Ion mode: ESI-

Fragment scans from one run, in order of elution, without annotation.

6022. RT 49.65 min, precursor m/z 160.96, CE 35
m/z 161.01, 999; 124.82, 719; 131.07, 82; 117.07, 48; 112.88, 41; 92.98, 36; 143.89, 35; 142.80, 26; 131.77, 21; 101.05, 16; 58.79, 13; 89.96, 13; 142.02, 13; 114.76, 12; 84.62, 11

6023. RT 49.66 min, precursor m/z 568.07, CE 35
m/z 347.81, 999; 206.90, 226; 303.98, 163; 500.58, 111; 324.82, 76; 522.64, 66; 499.75, 63; 322.91, 59; 348.86, 48; 498.71, 42; 549.77, 41; 432.88, 40; 548.91, 38; 521.65, 33; 431.10, 31; 482.57, 30; 520.73, 28; 416.86, 27; 508.68, 25; 506.46, 18; 532.46, 18; 343.94, 18; 305.10, 14; 464.87, 13; 218.88, 13; 477.12, 13; 494.56, 12; 344.90, 12; 519.60, 12; 345.93, 12; 364.96, 10; 501.21, 10; 328.33, 10; 197.12, 10

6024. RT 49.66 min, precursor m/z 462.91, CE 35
m/z 404.86, 999; 405.78, 198; 404.03, 185; 218.96, 65; 394.89, 65; 220.84, 56; 415.91, 43; 416.94, 42; 161.02, 29; 163.05, 26; 402.64, 24; 418.17, 23; 419.05, 13; 219.99, 13; 393.84, 12; 432.10, 12; 444.90, 11

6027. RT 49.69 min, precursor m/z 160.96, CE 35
m/z 160.91, 999; 124.88, 805; 116.82, 136; 126.97, 108; 125.94, 72; 94.31, 59; 73.01, 57; 130.76, 51; 92.89, 40; 101.79, 34; 112.90, 32; 133.97, 29; 85.03, 25

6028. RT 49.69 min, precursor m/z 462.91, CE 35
m/z 404.80, 999; 405.81, 198; 403.79, 162; 218.94, 62; 220.85, 47; 415.78, 37; 394.96, 30; 394.03, 28; 417.73, 25; 402.73, 24; 163.00, 19; 416.66, 18; 160.94, 18; 286.97, 17; 305.18, 12; 461.06, 11; 395.89, 10; 350.90, 10

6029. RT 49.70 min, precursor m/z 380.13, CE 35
m/z 301.98, 999; 264.99, 373; 303.01, 181; 265.95, 48; 310.63, 44; 242.92, 36; 346.01, 31; 321.07, 20; 306.03, 18; 322.97, 16; 337.00, 16; 312.26, 15; 336.27, 15; 313.11, 13; 334.94, 12; 360.89, 10

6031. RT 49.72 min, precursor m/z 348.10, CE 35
m/z 303.99, 999; 206.95, 925; 290.82, 352; 278.88, 66; 305.14, 47; 208.00, 36; 281.05, 34

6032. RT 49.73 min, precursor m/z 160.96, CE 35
m/z 160.93, 999; 124.91, 530; 125.90, 82; 111.85, 82; 92.72, 46; 96.99, 43; 84.85, 38; 105.11, 35

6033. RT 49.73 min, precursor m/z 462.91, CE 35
m/z 404.86, 999; 404.00, 174; 405.84, 148; 219.02, 71; 402.80, 66; 220.95, 47; 416.95, 26; 394.30, 24; 395.04, 22; 163.05, 19; 415.88, 17; 286.76, 16; 161.01, 15; 370.62, 14; 219.89, 11

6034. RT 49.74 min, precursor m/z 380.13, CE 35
m/z 302.03, 999; 264.98, 466; 303.02, 182; 242.91, 58; 266.10, 56; 345.96, 54; 310.79, 46; 322.90, 35; 306.01, 33; 312.89, 18; 320.75, 18; 363.07, 16; 335.98, 15; 336.98, 14; 312.05, 13; 360.71, 12; 333.14, 10

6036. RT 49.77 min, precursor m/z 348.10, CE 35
m/z 304.04, 999; 206.95, 949; 290.88, 389; 278.95, 68; 305.09, 53; 208.13, 50; 281.04, 26; 320.84, 16; 288.75, 15; 279.98, 14

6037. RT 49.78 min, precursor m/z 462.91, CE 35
m/z 404.85, 999; 405.74, 167; 404.02, 137; 218.98, 69; 220.98, 59; 394.85, 34; 415.97, 32; 161.01, 23; 416.86, 17; 220.26, 16; 379.94, 14; 445.03, 14; 163.04, 14; 402.77, 12; 349.00, 12; 417.85, 12; 419.23, 11

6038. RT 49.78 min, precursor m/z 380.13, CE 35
m/z 302.03, 999; 265.10, 416; 303.11, 165; 345.93, 66; 266.06, 34; 322.77, 24; 313.06, 21; 306.18, 19; 242.95, 18; 320.92, 17; 310.80, 16; 157.87, 15; 335.02, 14; 362.99, 13

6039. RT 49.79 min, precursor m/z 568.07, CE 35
m/z 347.90, 999; 207.04, 201; 304.04, 144; 500.81, 120; 523.05, 86; 521.02, 74; 521.82, 66; 519.87, 60; 499.59, 54; 432.89, 40; 432.17, 39; 324.99, 35; 322.97, 33; 506.11, 32; 483.95, 28; 498.80, 28; 222.09, 27; 510.64, 25; 547.89, 20; 341.01, 18; 379.95, 18; 484.97, 17; 549.06, 16; 348.98, 16; 218.92, 15; 316.84, 15; 508.85, 14; 430.66, 13; 320.94, 13; 511.26, 13; 411.95, 12; 160.91, 11; 365.03, 11

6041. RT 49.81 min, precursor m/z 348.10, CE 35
m/z 304.00, 999; 206.96, 964; 290.81, 381; 305.01, 98; 278.91, 62; 208.07, 41; 281.17, 24; 291.83, 16; 320.99, 13; 302.71, 11; 233.05, 10

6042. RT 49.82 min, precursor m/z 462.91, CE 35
m/z 404.82, 999; 404.08, 197; 405.87, 139; 218.86, 73; 415.86, 61; 221.01, 44; 402.76, 28; 161.02, 28; 416.97, 25; 162.93, 25; 418.86, 22; 417.92, 21; 395.04, 19; 372.08, 16; 393.51, 15; 286.92, 13; 380.13, 13; 420.24, 12; 431.86, 11; 220.14, 10

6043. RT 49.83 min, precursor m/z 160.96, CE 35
m/z 160.92, 999; 124.83, 580; 133.21, 77; 85.99, 56; 131.09, 49; 81.12, 41; 72.98, 38; 84.89, 31; 117.89, 25

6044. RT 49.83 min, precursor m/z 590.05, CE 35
m/z 448.82, 999; 522.95, 952; 531.79, 868; 206.93, 714; 304.14, 706; 522.19, 373; 542.78, 274; 452.79, 212; 532.93, 202; 520.00, 171; 520.88, 158; 544.78, 135; 541.62, 117; 449.86, 85; 208.11, 74; 276.93, 70; 462.77, 68; 511.40, 63; 579.28, 63; 570.93, 62; 497.77, 60; 369.86, 60; 349.06, 58; 454.58, 56; 464.85, 56; 571.89, 54; 279.02, 54; 533.92, 48; 573.08, 47; 305.14, 46; 545.77, 45; 453.88, 40; 523.93, 35; 344.71, 35; 370.69, 35; 361.01, 33

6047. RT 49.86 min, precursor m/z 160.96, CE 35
m/z 160.89, 999; 125.00, 894; 131.13, 66; 115.85, 51; 116.96, 50; 112.99, 50; 142.05, 43; 88.92, 43

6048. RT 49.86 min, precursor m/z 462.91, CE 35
m/z 404.86, 999; 405.91, 185; 403.86, 110; 402.83, 70; 394.88, 58; 415.87, 47; 218.95, 43; 220.90, 41; 160.97, 29; 418.64, 24; 162.87, 21; 286.92, 17; 395.91, 14; 415.24, 12; 417.20, 12

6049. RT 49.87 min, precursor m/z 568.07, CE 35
m/z 347.90, 999; 304.08, 283; 207.09, 170; 500.79, 158; 521.86, 121; 347.30, 78; 521.06, 64; 511.02, 62; 498.79, 60; 484.14, 58; 218.79, 47; 508.74, 44; 432.79, 44; 506.25, 42; 522.66, 41; 349.03, 41; 499.92, 37; 432.04, 34; 320.79, 31; 416.55, 30; 549.40, 29; 524.89, 24; 322.72, 23; 548.36, 22; 443.15, 22; 485.14, 18; 430.87, 17; 550.28, 15; 243.14, 15; 507.39, 15; 502.86, 15; 509.89, 14; 520.25, 14; 551.14, 12; 305.02, 12; 323.95, 12

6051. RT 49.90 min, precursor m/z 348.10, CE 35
m/z 304.00, 999; 206.99, 989; 290.87, 407; 278.92, 65; 281.00, 53; 305.10, 52; 208.00, 37; 320.88, 13; 302.87, 11; 313.95, 10

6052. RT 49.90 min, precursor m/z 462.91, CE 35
m/z 404.77, 999; 403.79, 155; 405.91, 140; 220.91, 65; 394.95, 52; 218.91, 50; 415.85, 45; 402.79, 30; 162.94, 19; 417.86, 17; 160.95, 16; 416.83, 14; 393.91, 13; 219.84, 12; 221.95, 12; 286.88, 11; 378.70, 11

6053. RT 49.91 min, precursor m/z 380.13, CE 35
m/z 302.04, 999; 265.00, 349; 303.09, 129; 266.09, 45; 310.83, 45; 346.10, 37; 242.85, 32; 322.93, 19; 337.15, 17; 335.09, 16; 320.59, 15; 306.14, 13; 312.00, 13

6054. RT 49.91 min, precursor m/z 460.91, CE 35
m/z 402.80, 999; 403.93, 126; 392.74, 99; 218.82, 87; 160.99, 41; 207.03, 40; 413.97, 37; 415.84, 32; 415.10, 21; 304.19, 16; 394.02, 11; 413.21, 11; 318.90, 10; 219.97, 10

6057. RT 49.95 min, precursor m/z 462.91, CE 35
m/z 404.82, 999; 404.04, 197; 405.88, 184; 218.92, 70; 394.82, 56; 221.00, 49; 415.75, 40; 416.88, 35; 402.86, 29; 160.92, 27; 162.86, 24; 393.86, 21; 417.86, 16; 443.90, 14; 418.79, 12; 432.08, 11

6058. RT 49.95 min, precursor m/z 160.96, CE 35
m/z 160.88, 999; 125.02, 801; 72.86, 49; 115.09, 42; 126.76, 36; 126.05, 36; 140.94, 33; 130.96, 29; 116.88, 24; 71.27, 24; 59.17, 21; 132.11, 19

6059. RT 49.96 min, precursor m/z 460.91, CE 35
m/z 402.83, 999; 403.96, 191; 218.93, 96; 413.79, 60; 392.86, 48; 206.96, 41; 160.95, 41; 415.98, 36; 414.99, 33; 416.84, 27; 304.17, 26; 393.60, 23; 371.91, 18; 324.80, 15; 319.33, 14; 370.12, 11

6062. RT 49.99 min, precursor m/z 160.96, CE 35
m/z 160.92, 999; 124.94, 282; 125.87, 72; 142.99, 64; 115.04, 35; 88.91, 23; 130.93, 23; 87.96, 23; 116.75, 21

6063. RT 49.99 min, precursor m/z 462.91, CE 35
m/z 404.85, 999; 404.07, 175; 405.91, 162; 220.98, 74; 218.97, 60; 403.14, 58; 394.74, 55; 415.90, 49; 162.74, 39; 286.88, 26; 160.91, 25; 418.08, 25; 417.03, 17; 395.94, 13; 379.98, 13; 443.99, 13; 222.00, 11; 446.14, 10

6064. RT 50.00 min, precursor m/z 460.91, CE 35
m/z 402.83, 999; 403.76, 120; 218.90, 78; 392.89, 62; 413.86, 61; 160.96, 53; 416.33, 43; 415.14, 33; 207.16, 25; 304.11, 23; 393.88, 14; 391.85, 12; 219.91, 12; 324.89, 10

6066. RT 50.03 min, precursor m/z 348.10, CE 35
m/z 304.03, 999; 207.00, 960; 290.94, 436; 279.03, 64; 305.08, 59; 208.13, 51; 280.98, 35; 320.94, 20

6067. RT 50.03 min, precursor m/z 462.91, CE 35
m/z 404.84, 999; 405.91, 183; 403.79, 114; 394.76, 59; 218.79, 55; 220.82, 46; 162.92, 30; 160.88, 22; 395.60, 18; 402.68, 17; 416.99, 16; 443.09, 16; 432.01, 14; 418.85, 14; 443.94, 13; 415.92, 12; 393.88, 12; 378.59, 11; 445.91, 11; 310.55, 10

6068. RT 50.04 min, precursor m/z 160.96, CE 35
m/z 160.97, 999; 124.93, 824; 131.07, 97; 93.05, 51; 80.87, 49; 113.70, 45; 115.05, 39; 118.97, 37; 88.87, 34

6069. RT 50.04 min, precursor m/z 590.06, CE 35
m/z 522.85, 999; 448.88, 892; 531.96, 678; 304.07, 642; 207.01, 593; 452.71, 177; 305.02, 166; 542.90, 148; 520.31, 139; 532.86, 138; 542.13, 132; 449.93, 130; 522.11, 123; 462.88, 123; 544.89, 120; 543.97, 108; 370.02, 62; 454.63, 54; 464.67, 52; 208.03, 44; 446.68, 37; 571.87, 37; 370.85, 36; 519.58, 35; 468.14, 35; 366.97, 34; 562.41, 34; 349.11, 34; 545.85, 33; 330.83, 32; 512.12, 31; 524.97, 31; 269.01, 30; 589.67, 30; 368.86, 29; 504.46, 29

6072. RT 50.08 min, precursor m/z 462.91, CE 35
m/z 404.83, 999; 404.02, 171; 405.83, 160; 218.92, 67; 220.95, 53; 415.86, 33; 160.88, 27; 162.88, 27; 416.93, 25; 402.98, 25; 394.79, 20; 445.05, 18; 417.83, 13

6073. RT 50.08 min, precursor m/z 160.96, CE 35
m/z 160.88, 999; 124.97, 441; 140.90, 56; 112.93, 50; 72.76, 29; 115.93, 26

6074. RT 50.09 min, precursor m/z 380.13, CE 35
m/z 302.02, 999; 265.10, 434; 303.05, 197; 346.14, 55; 310.92, 41; 266.15, 41; 305.96, 32; 242.89, 30; 323.04, 28; 334.95, 27; 312.03, 25; 332.97, 18; 360.83, 16; 335.89, 16; 320.91, 16; 337.00, 13; 157.93, 13

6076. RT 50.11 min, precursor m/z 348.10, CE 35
m/z 303.96, 999; 206.96, 987; 290.81, 456; 305.07, 84; 278.90, 57; 208.04, 45; 281.11, 29; 320.79, 13; 291.86, 12

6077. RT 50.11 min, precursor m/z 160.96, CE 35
m/z 124.99, 999; 160.88, 880; 115.89, 120; 133.07, 48; 88.94, 43; 127.10, 40
